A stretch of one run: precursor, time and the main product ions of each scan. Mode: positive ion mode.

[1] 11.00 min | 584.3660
**big peaks (>50%)** 277.055, 433.317, 538.389, 545.357, 567.583
**mid-size peaks (15-50%)** 113.115, 287.052, 302.806, 339.208, 355.273, 386.259, 413.946, 444.146, 448.736, 474.958, 500.121, 531.341, 543.351, 544.983, 557.436

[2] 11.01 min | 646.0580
**big peaks (>50%)** 199.149, 247.135, 273.191, 287.155, 309.099, 353.181, 383.170, 408.848, 468.169, 471.809, 532.258, 541.954, 546.421, 646.051

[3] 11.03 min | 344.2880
**big peaks (>50%)** 72.047, 89.054, 124.994, 133.937, 142.073, 151.065, 167.115, 186.127, 216.185, 233.183, 251.013, 259.138, 260.077, 276.205, 287.113, 290.175, 298.170, 300.236, 301.670, 303.176, 303.251, 326.256
**mid-size peaks (15-50%)** 127.113, 179.101, 183.065, 190.040, 245.004, 253.161

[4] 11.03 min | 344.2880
**big peaks (>50%)** 145.055, 145.101, 181.106, 188.065, 207.085, 216.104, 217.109, 239.177, 285.240, 303.243, 344.285
**mid-size peaks (15-50%)** 91.060, 133.091, 143.083, 147.076, 148.029, 162.129, 196.130, 203.091, 244.208, 249.204, 263.143, 284.148, 286.254, 292.316, 293.731, 300.135, 330.210

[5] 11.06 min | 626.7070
**big peaks (>50%)** 243.941, 284.173, 311.198, 323.253, 427.177, 433.912, 473.296, 482.211, 482.326, 486.350, 495.795, 498.103, 503.257, 513.165, 525.484, 526.813, 565.377, 569.101, 598.507, 621.383
**mid-size peaks (15-50%)** 346.124, 398.747, 431.265, 465.008, 615.130

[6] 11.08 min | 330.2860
**big peaks (>50%)** 80.951, 122.094, 129.069, 145.995, 147.114, 149.129, 167.114, 208.905, 216.089, 218.169, 231.104, 249.199, 261.150, 273.259, 289.274, 314.129, 314.209
**mid-size peaks (15-50%)** 80.022, 97.040, 105.027, 135.105, 148.107, 161.058, 217.187, 253.197, 272.241, 289.153, 289.195

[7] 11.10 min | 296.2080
**big peaks (>50%)** 95.087, 109.104, 198.131, 239.172, 256.264, 296.206
**mid-size peaks (15-50%)** 71.051, 81.072, 81.077, 91.050, 95.090, 105.071, 109.064, 116.949, 128.072, 152.989, 160.103, 161.127, 166.054, 169.164, 199.125, 202.057, 210.130, 233.069, 238.166, 252.081, 265.028, 288.156

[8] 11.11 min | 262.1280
**big peaks (>50%)** 161.116, 233.121, 247.135, 248.125
**mid-size peaks (15-50%)** 67.056, 115.092, 116.048, 118.085, 125.043, 133.100, 207.035, 218.101, 220.128, 233.131, 245.175, 246.122, 248.064

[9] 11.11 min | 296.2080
**big peaks (>50%)** 95.089, 124.993, 223.182, 224.146, 255.234, 256.262
**mid-size peaks (15-50%)** 81.067, 81.076, 90.978, 99.084, 105.070, 107.090, 109.100, 111.116, 123.087, 133.105, 134.066, 162.133, 199.053, 200.139, 211.176, 215.028, 224.140, 226.079, 248.746, 254.149, 279.070, 280.114

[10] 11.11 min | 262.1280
**big peaks (>50%)** 207.121, 247.135
**mid-size peaks (15-50%)** 69.047, 79.050, 81.071, 93.074, 100.955, 106.911, 108.098, 115.964, 117.059, 145.107, 150.084, 156.086, 157.081, 160.122, 161.063, 161.110, 171.044, 178.078, 179.148, 203.170, 217.099, 223.070, 233.131, 234.120, 248.119, 262.130

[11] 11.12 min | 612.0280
**big peaks (>50%)** 217.945, 220.180, 272.243, 314.798, 370.220, 442.495, 507.874, 513.300
**mid-size peaks (15-50%)** 127.047, 233.911, 245.119, 261.233, 356.344, 370.137, 400.979, 420.753, 502.214, 514.719, 571.416, 602.883

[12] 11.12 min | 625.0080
**big peaks (>50%)** 95.097, 133.117, 226.163, 244.170, 269.083, 344.271, 402.045, 419.441, 449.267, 457.143, 459.758, 499.114, 504.274, 561.368, 563.209, 591.385
**mid-size peaks (15-50%)** 109.106, 200.032, 216.127, 243.815, 294.857, 395.215, 440.271, 475.327, 495.357, 605.559

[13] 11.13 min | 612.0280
**big peaks (>50%)** 195.155, 232.944
**mid-size peaks (15-50%)** 138.980, 140.070, 207.201, 221.128, 299.945, 375.898, 380.341, 439.382, 444.263, 504.334, 523.262, 549.362, 553.194, 566.313, 570.488, 597.229

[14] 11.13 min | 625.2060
**big peaks (>50%)** 350.182, 370.260, 383.197, 419.289, 585.296, 591.390
**mid-size peaks (15-50%)** 203.234, 273.164, 298.238, 326.163, 335.725, 370.856, 438.282, 466.422, 478.269, 518.910, 576.350, 597.709, 609.328

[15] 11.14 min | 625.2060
**big peaks (>50%)** 478.329
**mid-size peaks (15-50%)** 159.130, 161.019, 190.941, 277.226, 293.030, 301.153, 311.037, 337.876, 353.222, 383.242, 385.726, 400.280, 413.079, 421.292, 433.008, 451.166, 462.269, 464.724, 482.226, 501.938, 533.201, 540.315, 551.358, 560.574, 585.089, 594.997, 597.709

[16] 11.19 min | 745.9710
**big peaks (>50%)** 140.073, 278.201, 376.277, 547.328, 547.910, 658.849, 663.014
**mid-size peaks (15-50%)** 171.096, 221.134, 318.142, 343.168, 376.315, 537.198, 542.901, 574.477, 629.617, 664.979, 672.879, 706.262, 743.513

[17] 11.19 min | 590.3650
**big peaks (>50%)** 590.374
**mid-size peaks (15-50%)** 123.119, 335.009, 369.813, 375.233, 401.852, 471.112, 475.318, 550.216
**small peaks (<15%)** 81.072, 132.990, 265.166, 278.118, 307.180, 383.220, 410.185, 511.296, 544.389

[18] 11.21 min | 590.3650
**big peaks (>50%)** 590.364
**mid-size peaks (15-50%)** 273.146, 369.081, 437.215, 509.159, 517.752, 548.394, 563.343
**small peaks (<15%)** 111.039, 247.135, 272.980, 326.152, 327.071, 354.027, 368.050, 402.253, 504.316, 535.332, 568.001, 572.331

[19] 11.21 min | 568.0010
**big peaks (>50%)** 107.973, 299.256
**mid-size peaks (15-50%)** 168.124, 227.073, 239.121, 240.229, 285.186, 287.113, 347.241, 361.314, 370.202, 403.277, 411.349, 426.267, 451.216, 455.264, 460.811, 497.864, 509.155

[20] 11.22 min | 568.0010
**big peaks (>50%)** 240.977, 255.083, 316.140, 353.685, 371.140, 389.272, 402.851, 420.290, 433.230, 466.023, 525.276, 549.310

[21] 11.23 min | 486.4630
**big peaks (>50%)** 394.444
**mid-size peaks (15-50%)** 240.270, 395.450
**small peaks (<15%)** 198.223, 212.234, 212.247, 219.104, 224.167, 241.268, 277.089, 284.275, 363.151, 364.198, 366.779, 371.178, 386.227, 394.464, 399.198, 404.219, 416.304, 428.319, 440.344, 445.186, 470.253, 473.023

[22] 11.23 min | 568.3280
**big peaks (>50%)** 198.991, 207.142, 227.118, 252.103, 289.158, 301.136, 310.956, 311.159, 316.793, 340.761, 387.164, 389.151, 395.278, 472.790, 474.795, 483.280, 519.853, 528.253, 533.826, 551.260, 562.907

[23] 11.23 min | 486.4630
**big peaks (>50%)** 394.441
**mid-size peaks (15-50%)** 240.269, 395.443
**small peaks (<15%)** 91.055, 212.115, 212.233, 212.245, 215.087, 240.259, 259.113, 318.253

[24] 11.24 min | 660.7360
**big peaks (>50%)** 660.742
**small peaks (<15%)** 80.950, 179.023, 317.161, 344.147, 348.938, 459.143, 483.220, 488.415, 616.395, 625.316, 653.287

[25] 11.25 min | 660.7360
**big peaks (>50%)** 604.532, 622.540
**mid-size peaks (15-50%)** 145.082, 249.002, 301.079, 333.165, 345.233, 360.758, 371.828, 383.200, 385.246, 488.552, 528.091, 528.288, 548.970, 563.199, 569.351, 593.864, 595.911, 601.312, 620.927, 631.479, 637.290

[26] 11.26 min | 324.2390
**big peaks (>50%)** 169.110, 283.285, 284.297
**mid-size peaks (15-50%)** 62.992, 74.065, 119.015, 121.101, 137.134, 151.145, 154.074, 165.055, 183.138, 195.172, 205.187, 209.100, 212.147, 213.158, 233.126, 252.092, 279.198, 283.270, 284.312, 295.215, 306.224
**small peaks (<15%)** 78.988, 88.077, 97.040, 219.214

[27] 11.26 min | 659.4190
**big peaks (>50%)** 347.156, 442.288, 517.262, 576.459, 579.024, 585.358, 642.540
**mid-size peaks (15-50%)** 80.955, 203.164, 347.210, 360.202, 402.117, 402.243, 471.237, 490.245, 534.159, 574.136, 587.351, 595.669

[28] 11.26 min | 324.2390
**big peaks (>50%)** 186.050, 266.200, 284.279, 284.292
**mid-size peaks (15-50%)** 81.071, 88.072, 97.070, 98.961, 107.047, 125.061, 166.176, 195.130, 201.109, 207.108, 213.118, 213.156, 233.144, 238.163, 240.150, 247.075, 254.126, 283.141, 283.227, 284.098, 285.311, 292.152, 307.213, 308.162

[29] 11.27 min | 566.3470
**big peaks (>50%)** 94.077, 442.812, 443.806, 481.331
**mid-size peaks (15-50%)** 217.040, 222.137, 244.167, 244.847, 278.908, 299.179, 301.081, 340.264, 344.192, 367.070, 372.233, 385.172, 407.090, 439.186, 481.819, 504.806, 506.310, 510.325

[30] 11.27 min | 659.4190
**big peaks (>50%)** 239.147, 365.726, 659.423
**mid-size peaks (15-50%)** 235.149, 259.110, 284.945, 319.235, 346.705, 353.093, 353.227, 363.200, 365.216, 391.203, 460.284, 477.796, 490.800, 516.125, 519.265, 534.241, 554.677, 567.259, 615.377, 650.903

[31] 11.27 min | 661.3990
**big peaks (>50%)** 305.148, 362.236, 379.246, 433.949, 478.956, 529.267, 569.932, 593.400, 620.012, 620.344, 626.525, 644.338, 651.913
**mid-size peaks (15-50%)** 113.055, 257.069, 308.781, 393.191, 414.834, 484.290, 539.886, 603.329, 614.368

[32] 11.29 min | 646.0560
**big peaks (>50%)** 391.257, 572.881
**mid-size peaks (15-50%)** 80.949, 181.946, 204.187, 220.098, 224.920, 240.874, 262.091, 300.099, 313.921, 329.043, 365.199, 367.220, 379.136, 385.206, 414.988, 419.426, 438.886, 444.894, 446.277, 487.001, 521.293, 535.337, 547.318, 601.432, 602.294, 641.308

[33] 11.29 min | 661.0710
**big peaks (>50%)** 661.079
**mid-size peaks (15-50%)** 552.836
**small peaks (<15%)** 179.182, 235.014, 294.152, 336.216, 372.046, 392.932, 413.763, 437.284, 451.830, 460.858, 462.953, 520.400, 568.971, 607.395

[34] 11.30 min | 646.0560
**big peaks (>50%)** 258.913, 296.227
**mid-size peaks (15-50%)** 97.100, 159.134, 194.076, 204.146, 229.135, 236.975, 243.213, 274.941, 346.967, 396.953, 419.328, 423.791, 424.807, 426.251, 432.337, 544.430, 600.307

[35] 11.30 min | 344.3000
**big peaks (>50%)** 134.095, 204.127, 327.982, 344.302
**mid-size peaks (15-50%)** 93.070, 133.822, 139.053, 143.085, 146.096, 170.014, 175.143, 187.072, 192.111, 202.165, 222.815, 224.147, 226.137, 233.133, 249.069, 259.239, 283.125, 284.245, 299.193, 301.169, 302.073, 303.253, 304.092, 309.223

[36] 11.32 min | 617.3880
**big peaks (>50%)** 103.074, 116.079, 156.095, 173.113, 293.206, 308.138, 329.192, 340.196, 370.930, 372.208, 409.299, 432.262, 447.264, 497.304, 513.720, 519.347, 590.418, 600.500
**mid-size peaks (15-50%)** 296.861, 310.950, 399.076, 462.176, 531.322

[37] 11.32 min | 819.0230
**big peaks (>50%)** 819.021
**mid-size peaks (15-50%)** 89.058, 313.172, 336.895, 470.327, 589.684, 591.333, 597.857, 639.490, 669.727, 729.482, 755.152, 797.387, 814.031

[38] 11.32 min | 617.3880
**big peaks (>50%)** 586.477
**mid-size peaks (15-50%)** 103.076, 144.081, 159.145, 260.938, 291.145, 302.079, 317.246, 348.892, 376.099, 376.278, 424.267, 543.264, 553.960, 573.381

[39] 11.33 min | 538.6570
**big peaks (>50%)** 256.264, 309.290
**mid-size peaks (15-50%)** 216.923, 225.061, 265.115, 290.106, 373.242, 375.324, 441.095, 459.960, 497.328
**small peaks (<15%)** 161.098, 202.096, 215.068, 231.060, 238.117, 265.179, 272.050, 281.244, 284.289, 300.304, 351.020, 372.973, 395.283, 493.248, 498.264, 512.312, 536.988

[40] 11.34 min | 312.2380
**big peaks (>50%)** 97.069, 106.977, 111.044, 119.087, 132.091, 147.081, 148.093, 253.104, 312.235
**mid-size peaks (15-50%)** 93.071, 94.953, 98.985, 123.118, 150.062, 158.977, 178.090, 179.069, 182.092, 187.110, 198.130, 240.167, 244.116, 257.133, 263.215, 294.240, 295.226

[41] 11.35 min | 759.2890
**big peaks (>50%)** 759.297
**small peaks (<15%)** 118.970, 133.085, 184.074, 203.068, 259.207, 309.189, 353.226, 366.156, 371.047, 407.215, 413.257, 420.883, 430.287, 478.078, 547.326, 556.468, 581.101, 635.978, 644.308, 718.370

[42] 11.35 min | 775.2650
**big peaks (>50%)** 775.274
**small peaks (<15%)** 121.064, 168.126, 206.110, 252.819, 271.126, 337.227, 414.836, 419.195, 501.192, 506.996, 539.730, 550.166, 576.350, 586.864, 605.325, 694.438

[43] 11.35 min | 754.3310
**big peaks (>50%)** 135.087, 549.221
**mid-size peaks (15-50%)** 295.141, 549.239, 550.230
**small peaks (<15%)** 107.046, 140.119, 270.915, 302.123, 345.190, 380.955, 389.170, 389.185, 390.174, 397.129, 402.332, 500.967, 526.051, 545.124, 565.736, 631.402, 632.833, 643.266, 643.290, 644.286, 652.553, 667.131, 715.815

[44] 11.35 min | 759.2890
**big peaks (>50%)** 759.298
**small peaks (<15%)** 177.116, 184.075, 407.146, 427.216, 432.088, 439.042, 449.757, 467.333, 476.971, 479.068, 488.910, 547.343, 575.485, 591.308, 636.967, 643.480, 643.537, 687.475, 741.471, 742.987

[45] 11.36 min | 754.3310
**big peaks (>50%)** 549.229, 550.233
**mid-size peaks (15-50%)** 135.079, 135.086, 408.926, 643.273, 644.272
**small peaks (<15%)** 89.060, 173.153, 287.121, 295.130, 324.148, 357.443, 389.183, 417.058, 423.108, 460.208, 541.150, 551.248, 590.112, 619.433, 710.297, 713.082, 713.103, 714.294, 736.467

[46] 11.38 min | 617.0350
**big peaks (>50%)** 208.178, 218.920, 219.152, 263.816, 345.166, 351.037, 351.217, 367.875, 379.012, 455.333, 477.334, 482.448, 572.357, 577.328, 602.833

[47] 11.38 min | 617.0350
**big peaks (>50%)** 90.068, 184.899, 231.166, 553.052, 586.363, 599.549
**mid-size peaks (15-50%)** 149.093, 152.089, 191.130, 217.097, 243.062, 283.834, 360.180, 373.001, 376.199, 408.321, 411.187, 429.236, 451.454, 494.970, 511.331, 576.991, 581.350

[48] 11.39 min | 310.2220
**big peaks (>50%)** 99.051, 213.160, 251.114
**mid-size peaks (15-50%)** 86.101, 87.044, 91.053, 121.104, 122.102, 131.050, 142.962, 143.108, 144.084, 156.979, 163.073, 167.085, 178.995, 195.170, 211.000, 224.143, 226.161, 228.232, 251.125, 251.210, 251.235, 265.222, 270.268, 281.221, 294.132

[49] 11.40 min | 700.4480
**big peaks (>50%)** 700.443
**mid-size peaks (15-50%)** 348.097, 585.375, 647.456
**small peaks (<15%)** 115.076, 238.156, 375.672, 427.273, 450.171, 565.271, 583.447, 644.374, 654.396, 659.246, 694.699

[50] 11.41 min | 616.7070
**big peaks (>50%)** 222.885, 265.151, 285.082, 334.258, 347.155, 463.824, 474.758, 553.323, 576.194
**mid-size peaks (15-50%)** 113.095, 157.101, 205.022, 214.908, 226.945, 301.138, 354.886, 405.092, 405.222, 429.057, 447.296, 460.297, 473.370, 498.333, 517.296, 526.215, 579.353, 580.271, 600.282

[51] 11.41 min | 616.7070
**big peaks (>50%)** 616.716
**small peaks (<15%)** 101.070, 133.085, 177.117, 214.142, 225.118, 267.253, 331.740, 354.227, 389.250, 396.873, 437.328, 478.366, 495.755, 511.301, 513.362, 518.743, 519.183, 526.796, 540.428, 548.953, 558.226, 576.207, 593.872, 599.324, 600.331, 600.630

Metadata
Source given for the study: cover crops
Preparation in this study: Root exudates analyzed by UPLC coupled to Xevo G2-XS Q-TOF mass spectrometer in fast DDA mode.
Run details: material: root exudate
Title: CoverCrop RootExudates LCMS/MS DDA
Tags: cover crops
Accession: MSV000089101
